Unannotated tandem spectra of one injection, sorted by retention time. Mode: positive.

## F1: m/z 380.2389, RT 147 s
       mz intensity
  86.0913       204
 143.1138      1000
 146.1155       167
 171.0746       171
 171.1112       912
 175.1096       181
 187.1073       347
 187.1217       236
 197.1272       162
 207.1137       162
 215.1045       236
 217.1198       162
 225.1200       181
 245.0813       222
 271.1722       361
 288.1978       162
 289.1809       162
 335.7111       245
 345.2191       190
 348.2156       343
 363.1609       236
 378.2131       204

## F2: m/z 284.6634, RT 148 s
       mz intensity
  86.0478        89
 120.0779       281
 128.9420       109
 156.0840        95
 166.0769       117
 186.0012       103
 194.0349        86
 203.0751       100
 206.0903       109
 210.0904        83
 219.1434       117
 220.1040       123
 220.1504       106
 223.0501        83
 232.0926        83
 233.0863        83
 239.0682       135
 244.0813        97
 265.1392       224
 266.1131       149
 283.1165       289
 283.1499      1000

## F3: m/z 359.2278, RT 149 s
       mz intensity
  86.0887       123
 141.0980        93
 155.1214       201
 163.0721       533
 181.0483       174
 182.1488       102
 183.1079        99
 194.0515       114
 200.1378      1000
 201.1214       270
 205.0941       225
 228.1328       611
 229.1163       494
 243.1394       102
 270.0450        93
 274.1520        93
 289.1558       108
 300.1848       117
 321.1673       123
 322.2154        93
 341.1942       144
 354.4190       117

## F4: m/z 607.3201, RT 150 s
       mz intensity
  86.0921        54
 159.0892       213
 175.1176        53
 255.1493       114
 272.1715       445
 273.1808       133
 283.1424        59
 300.1617        86
 301.1713        50
 365.1367        82
 405.1437        51
 428.2294       114
 457.7386        84
 458.2312        86
 458.7360        48
 514.2994        52
 598.3185        64
 598.8065       151
 599.3167       228
 605.2244        77
 605.3000        63
 607.3209      1000

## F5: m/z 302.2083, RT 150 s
       mz intensity
  86.0900       241
 116.0649       130
 132.0990       162
 132.1443        56
 138.0830        61
 141.0876        79
 143.1151      1000
 144.1165       136
 153.0948        61
 160.0715        64
 171.1107       479
 172.1058        61
 211.1071        59
 221.0635        61
 235.1837        68
 251.1491        80
 256.1865        77
 259.0440        51
 285.7885        53
 300.2052        56
 300.7057        79
 302.2086        86

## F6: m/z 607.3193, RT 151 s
       mz intensity
 159.0890       106
 166.0841        40
 267.1566        69
 272.1746        84
 301.1727        46
 457.7378        67
 458.2293        43
 489.2276        41
 514.7825        48
 605.2200      1000
 605.3134        46
 607.3143       235

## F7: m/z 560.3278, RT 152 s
       mz intensity
  87.0378        40
  89.0542       211
 111.0404        41
 133.0821       249
 155.0676        89
 173.0792        43
 177.1087        88
 181.0482       179
 184.0715        44
 199.0918        78
 239.1447        53
 287.1441        55
 305.1599       109
 337.1059        95
 338.1149        52
 343.0981        45
 543.3027      1000
 544.3036       361
 545.3012        75
 560.3271       567

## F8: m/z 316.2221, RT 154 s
       mz intensity
  85.0263       117
  86.0916        67
 132.0973        82
 144.0973        40
 149.0559      1000
 150.0596       117
 157.1322       118
 159.0906        51
 165.0860        40
 175.1037        44
 185.1305       154
 210.1422        40
 246.0527        42
 268.9959        48
 269.0989        54
 273.1301        48
 278.1216        57
 297.1306        42
 301.1553        49
 303.0650        44
 314.1629        79

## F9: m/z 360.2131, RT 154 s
       mz intensity
 122.0618        95
 130.0865       111
 132.0960       163
 133.1023       121
 137.0226       154
 163.0728       588
 170.0770       101
 178.0756        91
 197.1270       173
 199.0191        91
 201.1227      1000
 229.1167       497
 230.1201       127
 235.1152        95
 245.1859       157
 266.1192       131
 267.0951       111
 298.1111        95
 319.1470       118
 326.0488       108
 344.2031       101
 360.2184       114

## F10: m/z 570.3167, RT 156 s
       mz intensity
 156.0078        27
 249.1096       569
 250.1135        77
 251.1256        29
 267.1210       160
 285.0218        70
 567.2870        24
 570.3171      1000

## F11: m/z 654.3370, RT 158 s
       mz intensity
 161.0882        29
 177.1024        33
 194.1153        25
 208.9895        26
 229.1525        24
 279.1119        23
 318.0467        22
 337.1066       419
 338.1094        91
 339.1156        31
 353.1705        23
 371.1870        22
 408.7813        22
 430.1602        32
 544.2288        23
 608.8018        23
 634.3479        23
 634.3873        26
 651.1741        26
 651.2896        28
 652.2906        64
 654.3385      1000

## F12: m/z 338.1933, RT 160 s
       mz intensity
  89.0546      1000
 111.0414       344
 120.0876       319
 124.0734       361
 127.0697       294
 132.0980       269
 133.0830       277
 143.1102       773
 144.0779       302
 166.0881       437
 197.1113       302
 219.1146       294
 233.0738       344
 251.1395       277
 255.1723       302
 257.0718       412
 284.1772       420
 289.1697       277
 290.2148       294
 305.0916       479
 329.1859       622
 336.1809       286

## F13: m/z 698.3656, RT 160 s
       mz intensity
 121.0404        27
 184.0816        26
 186.1168        27
 226.1157        26
 331.2073        32
 343.0485        31
 383.2032        31
 403.2446        26
 427.2577        26
 444.2157        28
 471.2857        27
 498.2827        40
 539.2259        25
 678.3816        47
 680.2769        28
 692.7956        36
 695.3676        31
 695.4054        27
 696.1563        35
 696.2802        30
 696.3218        44
 698.3643      1000

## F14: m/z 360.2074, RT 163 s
       mz intensity
  86.0908       129
  89.0545      1000
 122.0605       137
 133.0828       704
 136.0724       108
 144.0748       431
 159.1142       191
 163.0721       756
 166.0883       544
 179.1006       106
 188.1018       278
 196.0849       119
 210.1135       211
 218.0965       124
 221.1433       162
 227.1727       165
 232.1227       131
 261.1295       173
 287.1466       126
 325.1147       106
 351.2013       382
 351.7059       119

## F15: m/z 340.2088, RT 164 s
       mz intensity
  89.0540       724
 102.0658       107
 111.0687       169
 124.0779       292
 133.0832      1000
 151.0908       103
 163.0715       241
 164.0689       141
 177.1111       310
 178.1149       100
 198.1113       110
 205.0838        91
 214.0031        88
 219.0594       110
 229.1598       119
 266.1416       100
 294.0936       169
 306.1071       129
 322.7368       113
 323.2035       107
 338.1066       759
 340.2112       154

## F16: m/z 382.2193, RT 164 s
       mz intensity
  89.0549      1000
 111.0410       136
 133.0822       795
 144.0718       148
 155.0676       141
 166.0882       422
 173.0830       156
 175.0905       242
 177.1082       279
 178.1105       161
 180.1022       136
 187.1827       104
 191.0729       109
 197.1100       190
 221.1360       158
 283.1776       119
 292.1298       109
 321.1266       121
 363.1394       220
 373.2159       195
 380.1883       163
 380.2191       136

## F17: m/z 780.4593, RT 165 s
       mz intensity
 131.0590        54
 133.0810       146
 137.0556        52
 155.0700        59
 177.1097       180
 187.1008        53
 199.0937       116
 219.1529        52
 261.1331        70
 283.1770        65
 309.1893        65
 375.1873        60
 416.1648        55
 422.7278        60
 460.1711        79
 707.0698        78
 763.4320       213
 764.4352       287
 777.2578        63
 777.3448        54
 778.8551        54
 780.4594      1000

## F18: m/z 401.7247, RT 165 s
       mz intensity
  86.0914       502
  89.0563       643
 133.0822       802
 167.0670       290
 173.0776       246
 177.1127       435
 208.0969       212
 252.1275       295
 263.1493       242
 284.1614       222
 305.1505       372
 307.1741       208
 310.0919       198
 349.1853       304
 382.2170       256
 383.1495       328
 383.4595       198
 383.7161       246
 385.1281       208
 393.2114      1000
 393.7185       285
 394.2116       217

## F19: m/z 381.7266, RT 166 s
       mz intensity
  89.0530       227
 133.0825       591
 144.0756       242
 159.1136       242
 166.0876       271
 177.1100       284
 188.1003       392
 191.1051       143
 199.1214       167
 205.1250       126
 210.1150       126
 232.1289       219
 254.1461       182
 255.1435       145
 261.1303       108
 275.1266       203
 328.1583       149
 362.2222       117
 373.2108       297
 374.2221       110
 379.1720       106
 380.2038      1000

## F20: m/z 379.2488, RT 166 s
       mz intensity
  87.0394       191
  89.0558       263
 133.0826       703
 155.0922       273
 159.1154       555
 166.0822       201
 167.0676       244
 186.0854       167
 188.1020       292
 199.1218       191
 221.1352       502
 265.1615       254
 275.1226      1000
 319.0949       182
 321.1295       172
 337.2150       177
 351.2062       211
 362.2209       923
 362.7303       167
 373.2130       526
 377.1341       407
 377.2605       273

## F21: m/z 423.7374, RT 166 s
       mz intensity
  89.0552       939
 133.0817       525
 167.0667       126
 177.1102       322
 208.1009       189
 230.1085       165
 241.1366       257
 245.1104       333
 252.1240       235
 268.0966       114
 274.1435       177
 296.1530       211
 318.1634       122
 347.1657       119
 349.1793       184
 393.2057       196
 404.2322       236
 404.7384       262
 413.2410       112
 415.2212      1000
 415.7237       287
 422.1347       112

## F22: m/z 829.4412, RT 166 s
       mz intensity
 177.1111        24
 235.1371        23
 245.1138        22
 286.1889        27
 317.1722        23
 347.2194        28
 350.8777        22
 437.1938        24
 477.1102        24
 482.2671        26
 501.2141        41
 530.6794        22
 575.1821        22
 599.2986        23
 737.2673        31
 809.3549        22
 825.4832        62
 826.3606        24
 826.4719        42
 827.3493        22
 827.4193        28
 829.4398      1000

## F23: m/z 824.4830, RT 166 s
       mz intensity
  81.0278        98
  89.0565       163
 133.0829       287
 136.0774       105
 175.0960        94
 177.1080       151
 299.1768       102
 305.1727       100
 323.1958       107
 331.1755       143
 347.1060        98
 349.1830        94
 501.2094       180
 534.8217       107
 807.4582       350
 808.4590       232
 821.4336       102
 822.3300       118
 822.3913       158
 822.4700       120
 822.7676       158
 824.4847      1000

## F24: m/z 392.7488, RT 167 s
       mz intensity
  87.0388       109
  89.0545      1000
 124.0794       111
 133.0815       978
 144.0728       133
 155.0959       628
 166.0915       147
 177.1102       394
 178.1184       109
 191.1067       227
 199.1190       164
 199.1811       104
 207.0767       135
 219.1017       188
 221.1384       123
 226.1212       106
 227.1748       140
 243.1545       184
 245.0519       116
 300.1334       111
 315.0841       118
 391.1941       138

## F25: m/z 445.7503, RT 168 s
       mz intensity
  89.0544       732
 111.0396       217
 133.0828       715
 155.0706       139
 177.1073       321
 186.0872       169
 195.1176       167
 210.1209       164
 230.1082       154
 245.1568       157
 252.1248       303
 263.1490       356
 274.1418       240
 296.1535       220
 305.1582       149
 362.1897       169
 426.2451       452
 426.7572       194
 434.7641       250
 437.2406      1000
 437.7427       316
 438.2433       136

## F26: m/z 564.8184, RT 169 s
       mz intensity
  89.0551       663
  95.0456       168
 131.0710       147
 133.0814      1000
 177.1097       267
 199.0905       179
 243.1193       204
 261.1306       283
 283.1707       253
 287.1492       244
 305.1644       271
 331.1729       172
 393.2067       206
 404.2285       176
 415.2501       152
 437.2427       197
 473.2276       168
 545.3136       364
 545.8076       240
 556.3063       763
 556.8063       514
 557.3178       222

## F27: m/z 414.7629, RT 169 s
       mz intensity
  86.0920        80
  89.0557       635
 102.0634       270
 124.0785       207
 133.0825      1000
 144.0750       170
 155.0962       325
 177.1099       614
 191.1066       216
 199.0896        90
 199.1240       187
 202.0979        88
 219.1012       222
 221.1305       151
 243.1472       185
 265.1578        98
 323.3948        82
 396.1269        84
 396.1754        94
 412.1256        98
 412.2159       119
 413.1917        86

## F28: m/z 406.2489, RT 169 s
       mz intensity
  80.0509       232
  89.0567       461
 102.0647       140
 107.0665       108
 124.0789       537
 133.0827      1000
 155.0982       234
 177.1096       271
 178.1128       111
 186.1157       165
 195.1346        89
 197.1039        86
 199.1224       126
 214.1006       103
 215.1485        84
 221.1343       224
 269.1115        84
 278.1028        94
 331.0600        96
 339.9029        96
 372.4511       111
 404.1913       128

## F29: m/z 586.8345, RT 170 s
       mz intensity
  89.0551       304
 133.0830       627
 177.1109       295
 199.0944        80
 243.1290        91
 287.1458       126
 305.1553       137
 331.1686       103
 349.1838       121
 393.2140       201
 437.2377       174
 459.2573       107
 481.2615       181
 567.3308       310
 567.8308       102
 575.8409       348
 576.3438       197
 578.3220      1000
 578.8254       604
 579.3265       272
 579.8279        81
 585.2845        87

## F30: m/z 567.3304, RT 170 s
       mz intensity
  87.0394       192
  89.0555       508
 133.0826      1000
 149.0577       141
 177.1105       596
 195.1195       251
 239.1533       277
 243.1224       187
 283.1752       151
 287.1493       229
 327.2036       365
 331.1737       209
 337.1078       139
 371.2296       219
 375.2042       231
 441.7347       158
 463.2634       151
 556.3019       399
 556.8088       161
 564.2868       409
 564.7883       302
 565.2752       187

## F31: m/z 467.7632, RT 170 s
       mz intensity
  89.0556      1000
 120.0765       217
 133.0816       409
 156.0745       384
 213.1571       276
 224.1118       227
 285.1616       222
 296.1528       246
 303.1662       251
 307.1794       256
 322.1305       276
 387.2607       222
 393.2141       236
 409.2142       222
 437.2852       222
 448.2546       719
 459.2549       335
 459.7518       271
 465.1484       261
 465.2117       301
 466.1875       369
 466.2490       310

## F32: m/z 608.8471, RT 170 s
       mz intensity
  87.0402        76
  89.0543       325
 133.0819       449
 177.1094       217
 261.1304       107
 265.1339        78
 283.1722        74
 305.1560        78
 331.1765        83
 393.2090       103
 419.2267        69
 437.2337        85
 481.2579        68
 589.3398       333
 589.8449       184
 597.8581       249
 598.3544       201
 598.8594        83
 600.3348      1000
 600.8356       524
 601.3323       126
 601.8426        73

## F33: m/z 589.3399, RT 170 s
       mz intensity
  87.0387       178
  89.0544       714
 133.0829      1000
 177.1089       354
 195.1196       154
 199.0927       154
 219.1175       132
 221.1421       112
 239.1474       160
 243.1185       156
 283.1776       144
 327.2010       150
 349.1908       135
 393.2105       219
 415.2534       128
 437.2319       187
 578.3184       342
 578.8204       355
 579.3164       168
 586.3034       593
 586.8045       372
 587.3113       199

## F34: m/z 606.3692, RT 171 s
       mz intensity
  89.0544       386
 133.0822       609
 177.1083       254
 217.1038       131
 243.1215       220
 261.1286       195
 287.1486       152
 305.1563       125
 349.1808       138
 393.2112       170
 437.2337       196
 481.2634       127
 589.3438       420
 589.8471       346
 590.3397       200
 597.8583       372
 598.3580       288
 598.8580       134
 600.3354      1000
 600.8342       460
 601.3386       170
 606.3613       142

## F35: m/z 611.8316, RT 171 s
       mz intensity
  87.0383        48
  89.0543       158
 133.0826       185
 177.1089       145
 199.0950        51
 243.1232        38
 261.1314        80
 305.1539        63
 349.1894        87
 393.2076        74
 437.2397       115
 481.2652        52
 525.2887        69
 600.3371       352
 600.8343       228
 601.3320       157
 608.3166       279
 608.8168       364
 609.3189       109
 609.8286        42
 610.3240        39
 611.8266      1000

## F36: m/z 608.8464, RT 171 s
       mz intensity
  89.0552       774
 131.0648       113
 133.0820      1000
 175.0957       196
 177.1099       453
 195.1193       132
 199.0927       205
 239.1456       151
 243.1194       183
 261.1303       145
 283.1713       164
 287.1464       122
 305.1516       144
 327.1980       111
 481.2654       163
 589.3407       285
 589.8382       154
 597.8527       217
 598.3604       116
 600.3345       587
 600.8325       312
 601.3377       237

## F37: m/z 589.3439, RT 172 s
       mz intensity
  87.0403       181
  89.0548       730
 133.0819      1000
 156.0708       205
 177.1101       276
 221.1361       225
 239.1458       194
 243.1228       270
 283.1777       256
 287.1495       249
 294.1658       270
 303.1864       259
 314.0991       177
 331.1689       205
 349.1699       225
 437.2389       229
 503.3136       205
 578.3192       249
 578.8226       498
 586.3049       546
 586.8006       317
 587.3018       246

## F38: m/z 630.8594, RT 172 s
       mz intensity
  87.0400        92
  89.0551       429
 133.0820       502
 134.0858        95
 177.1104       279
 217.1051        93
 243.1219        91
 287.1477       137
 349.1798       104
 375.1998        91
 393.2141       192
 437.2373       155
 481.2634       145
 611.3594       223
 611.8600       140
 619.8678       397
 620.3698       250
 620.8729       157
 622.3464      1000
 622.8499       629
 623.3503       306
 628.3848       141

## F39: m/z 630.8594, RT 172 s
       mz intensity
  89.0544       428
 133.0832       657
 177.1103       429
 239.1471       106
 243.1245       162
 305.1565       143
 349.1823       120
 375.1992       144
 393.2067       106
 437.2347       153
 481.2574       120
 525.2914       117
 611.3581       444
 611.8607       260
 619.8716       269
 620.3684       270
 620.8740       189
 622.3469      1000
 622.8505       847
 623.3502       367
 628.3858       106
 630.8531       668

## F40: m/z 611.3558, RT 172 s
       mz intensity
  87.0407       188
  89.0545       445
 133.0823      1000
 134.0859       101
 155.0685       110
 177.1096       559
 199.0929       140
 239.1503       133
 243.1176       235
 283.1754       118
 287.1553       137
 327.1923       136
 331.1710       129
 349.1828       116
 371.2255       143
 419.2207       113
 437.2390       116
 600.3294       184
 600.8301       212
 608.3159       337
 608.8236       229
 609.3253       165

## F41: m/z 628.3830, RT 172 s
       mz intensity
  89.0556       270
 133.0826       786
 177.1085       356
 199.0969       123
 221.1350       120
 239.1474       162
 287.1452       171
 305.1603       207
 331.1706       162
 349.1787       168
 393.2173       136
 437.2383       258
 481.2604       125
 525.2900       141
 611.3596       379
 611.8580       153
 619.8680       448
 620.3700       263
 620.8770       121
 622.3447      1000
 622.8544       410
 623.3429       106

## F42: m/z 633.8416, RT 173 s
       mz intensity
  89.0550       264
 111.0391        79
 133.0833       394
 134.0857        62
 177.1118       183
 219.1240        64
 239.1455       124
 243.1228        62
 283.1695        63
 287.1461        73
 305.1563        67
 343.1631        94
 393.2096        65
 419.2255        64
 437.2379        77
 622.3493       240
 622.8499       207
 623.3518       160
 630.3284       216
 630.8387       200
 631.3395       124
 633.8401      1000

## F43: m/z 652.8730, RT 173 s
       mz intensity
  87.0382       136
  89.0552       514
 133.0829       725
 177.1094       456
 283.1773       128
 305.1539       220
 331.2026       143
 337.1040       600
 349.1855       166
 393.2076       149
 415.2566       145
 419.2275       138
 437.2391       181
 481.2623       148
 633.3661       192
 633.8723       128
 641.8831       515
 642.3861       332
 644.3597      1000
 644.8611       849
 645.3679       214
 650.3963       136

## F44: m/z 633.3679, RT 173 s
       mz intensity
  87.0393       105
  89.0537       401
 133.0821      1000
 155.0668       173
 177.1113       264
 221.1363       136
 239.1462       211
 261.1317       123
 283.1719       109
 287.1484       125
 305.1570       109
 327.2001       211
 371.2285       124
 437.2408       137
 600.3483       104
 622.3486       317
 622.8497       256
 623.3476       110
 630.3303       572
 630.8286       312
 630.8575       308
 631.3327       184

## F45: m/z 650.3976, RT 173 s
       mz intensity
  87.0415       185
  89.0552       408
 133.0823       827
 177.1105       373
 217.1058       141
 239.1456       121
 305.1577       254
 337.1047       869
 338.1054       130
 349.1849       170
 375.1992       119
 393.2097       264
 437.2319       149
 481.2588       241
 633.3698       345
 633.8641       283
 641.8835       603
 642.3885       468
 642.8876       147
 644.3589      1000
 644.8638       436
 645.3588       134

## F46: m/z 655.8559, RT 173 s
       mz intensity
  87.0405        50
  89.0554       218
 133.0819       352
 134.0848        53
 177.1086       130
 305.1550        83
 331.1758        74
 337.1058        55
 349.1829        57
 393.2075        77
 437.2322       103
 481.2550        89
 525.2879        62
 644.3586       382
 644.8610       250
 645.3642        86
 645.8636        58
 652.3428       291
 652.8601       306
 653.3497       180
 653.8755        80
 655.8510      1000

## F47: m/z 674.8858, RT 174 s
       mz intensity
  89.0545       389
 133.0824       556
 177.1088       411
 239.1465       120
 283.1744       112
 305.1563       141
 331.1785        96
 349.1837       101
 393.2117       100
 481.2646       109
 655.3799       350
 655.8850       130
 656.3787       123
 663.8920       671
 664.3961       508
 664.8967       251
 666.3734      1000
 666.8759       852
 667.3734       355
 667.8768       101
 672.4118       202
 672.9095       202

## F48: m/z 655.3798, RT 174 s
       mz intensity
  89.0545       776
 133.0827      1000
 134.0852       156
 177.1106       574
 239.1472       195
 243.1233       179
 283.1769       148
 287.1474       173
 327.2018       194
 337.1043       279
 338.1097       266
 349.1899       141
 371.2230       142
 393.2095       265
 481.2648       253
 644.3586       649
 644.8705       215
 645.3682       170
 652.3397       617
 652.8459       381
 653.3445       215
 653.3817       324

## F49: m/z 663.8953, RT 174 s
       mz intensity
  89.0556       458
 113.0566       110
 133.0828      1000
 137.0597        98
 177.1098       516
 276.1350       110
 287.1465       199
 319.1597       132
 327.1981       144
 331.1743       186
 375.1970        96
 393.2142       268
 419.2279       110
 437.2355       240
 481.2564       189
 482.2802       139
 525.2887       140
 655.3807       243
 655.8868       235
 656.3882       118
 660.8471       106
 663.8895       453

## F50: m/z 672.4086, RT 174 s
       mz intensity
  89.0545       399
 133.0830       465
 155.0701       114
 177.1107       316
 261.1324       130
 287.1449       162
 305.1545       201
 349.1829       112
 393.2060       169
 437.2360       214
 481.2627       143
 525.2880       100
 569.3121        98
 655.3884       236
 655.8860       289
 663.8985       444
 664.3967       371
 664.9043       181
 666.3723      1000
 666.8793       401
 667.3685       132
 672.4097       206

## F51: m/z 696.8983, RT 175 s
       mz intensity
  89.0542       267
 133.0830       757
 177.1103       433
 239.1465       113
 261.1292       121
 287.1491       127
 327.1973       113
 393.2076       115
 437.2359       144
 481.2596       107
 677.3984       265
 677.8959       232
 685.9101       688
 686.4099       507
 686.9085       158
 688.3865       960
 688.8913       725
 689.3907       391
 689.8876       132
 694.4216       270
 694.9215       305
 696.8979      1000

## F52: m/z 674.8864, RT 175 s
       mz intensity
  89.0546       514
 133.0825      1000
 177.1098       519
 221.1362       147
 239.1456       136
 261.1314       125
 287.1506       173
 305.1572       130
 327.2000       109
 393.2115       114
 415.2508       136
 437.2314       122
 481.2594       140
 655.3828       172
 655.8864       140
 663.8918       296
 664.3969       178
 664.8966       140
 666.3710       422
 666.8737       332
 672.4113       167
 674.8767       521

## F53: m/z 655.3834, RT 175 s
       mz intensity
  89.0536       447
 133.0826      1000
 155.0651       203
 177.1099       661
 178.1119       208
 180.1000       222
 205.1088       206
 261.1350       249
 283.1764       225
 287.1494       211
 327.2030       299
 360.2076       258
 415.2556       227
 437.2353       217
 644.3568       575
 644.8644       312
 645.3566       274
 652.3376       460
 652.8455       639
 653.2662       225
 653.3389       214
 653.3773       288

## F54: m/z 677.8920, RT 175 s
       mz intensity
  87.0407       110
  89.0555       526
 131.0667       126
 133.0828      1000
 177.1102       422
 239.1503       140
 250.1397        93
 283.1750       170
 331.1771       105
 365.1384       116
 415.2485       125
 419.2254       140
 481.2605       143
 569.3073       139
 666.3736       462
 666.8704       255
 667.3783       134
 667.8681       107
 674.3561       336
 674.8633       260
 675.3572       183
 675.8866       142

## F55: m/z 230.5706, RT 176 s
       mz intensity
 105.0292      1000
 106.0328       110
 145.0127       126
 149.0571       431
 150.0608       671
 151.0656        79
 160.9886       238
 163.0247       193
 178.9998       269
 180.0061        46
 181.0368       101
 197.0114       346
 207.0520       202
 212.0982       120
 215.0201       280
 216.0246        61
 225.0607       131

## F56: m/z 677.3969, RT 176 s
       mz intensity
  89.0549       561
 133.0816      1000
 135.0996       117
 149.0607       144
 177.1111       292
 195.1237       222
 199.1043       175
 239.1469       289
 265.1629       123
 331.1833       119
 363.1806       123
 375.2140       121
 383.2199       159
 415.2597       249
 459.2803       222
 481.2633       361
 666.3739       238
 666.8723       117
 674.3605       139
 674.4058       114
 674.8699       348
 675.3912       159

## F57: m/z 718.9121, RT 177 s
       mz intensity
  89.0545       636
 133.0819      1000
 155.0697       107
 177.1106       393
 239.1480       206
 283.1743       130
 331.1700       114
 415.2514       105
 437.2348       262
 525.2884       142
 569.3112       136
 699.9092       111
 707.9227       439
 708.4257       461
 708.9268       180
 710.3994       365
 710.8985       326
 711.4004       194
 711.9047       104
 716.4394       224
 716.9379       151
 718.9031       556

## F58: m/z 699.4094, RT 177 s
       mz intensity
  89.0536       330
 133.0828      1000
 134.0910       114
 137.0553       143
 155.0714       168
 177.1104       305
 219.1187       132
 221.1369       210
 283.1762       277
 287.1394       132
 337.0959       132
 375.1975       249
 437.2394       162
 525.2836       119
 555.1812       123
 688.3805       357
 688.8956       408
 689.3909       123
 696.3757       493
 696.8948       464
 697.3928       302
 697.9053       134

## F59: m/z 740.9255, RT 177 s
       mz intensity
  89.0541       334
 133.0829       561
 177.1104       321
 221.1362       167
 287.1493        89
 327.2003       124
 349.1778        90
 393.2085        93
 419.2340        90
 437.2330        94
 481.2623        99
 721.4248       140
 729.9355       660
 730.4364       475
 730.9355       271
 732.4103       721
 732.9144       545
 733.4121       167
 733.9127       100
 738.4462       321
 738.9487       311
 740.9227      1000

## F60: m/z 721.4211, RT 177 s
       mz intensity
  89.0553       526
 133.0832       923
 177.1090       676
 181.0464       399
 195.1193       219
 221.1376       236
 265.1631       171
 287.1427       184
 305.1533       186
 371.2256       190
 393.2109       182
 437.2408       248
 459.2773       234
 481.2634       276
 710.3962       465
 710.8994       666
 711.4047       348
 718.2906       184
 718.3765       455
 718.9052      1000
 719.4114       664
 719.9086       303

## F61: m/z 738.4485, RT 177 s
       mz intensity
  89.0554       439
 133.0833      1000
 175.0928       170
 177.1114       422
 243.1184       138
 261.1342       105
 305.1518       104
 327.1975       142
 349.1873       195
 463.2522       151
 481.2624       234
 504.3187       124
 525.2860       188
 569.3159       195
 721.4161       172
 729.9378       522
 730.4412       367
 730.9446       117
 732.4119       692
 732.9145       565
 733.4146       169
 738.4539       401

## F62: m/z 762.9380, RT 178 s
       mz intensity
  87.0388       103
  89.0553       252
 133.0835       643
 177.1099       434
 221.1392       110
 239.1445        89
 243.1176        96
 375.1919        90
 437.2350       140
 481.2610       181
 525.2880       157
 569.3178        88
 743.4301       127
 751.9471       488
 752.4481       427
 752.9536       301
 754.4231       707
 754.9276       556
 755.4321       306
 760.4611       521
 760.9617       456
 762.9325      1000

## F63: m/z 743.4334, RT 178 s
       mz intensity
  81.0270       127
  89.0553       580
 133.0830      1000
 177.1108       515
 221.1319       137
 239.1484       190
 243.1222       160
 287.1491       350
 331.1732       133
 338.1992       141
 375.1982       295
 393.2117       304
 437.2361       196
 525.2933       148
 613.3420       133
 732.4103       606
 732.9152       378
 740.3986       306
 740.9252       639
 741.3840       293
 741.4308       335
 741.9302       378

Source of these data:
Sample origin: Homo sapiens
Acquired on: maXis
Study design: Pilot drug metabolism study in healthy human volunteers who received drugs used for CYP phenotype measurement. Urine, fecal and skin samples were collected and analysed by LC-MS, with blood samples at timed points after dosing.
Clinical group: healthy
Material: feces
Project: DrugMetabolism
Tags: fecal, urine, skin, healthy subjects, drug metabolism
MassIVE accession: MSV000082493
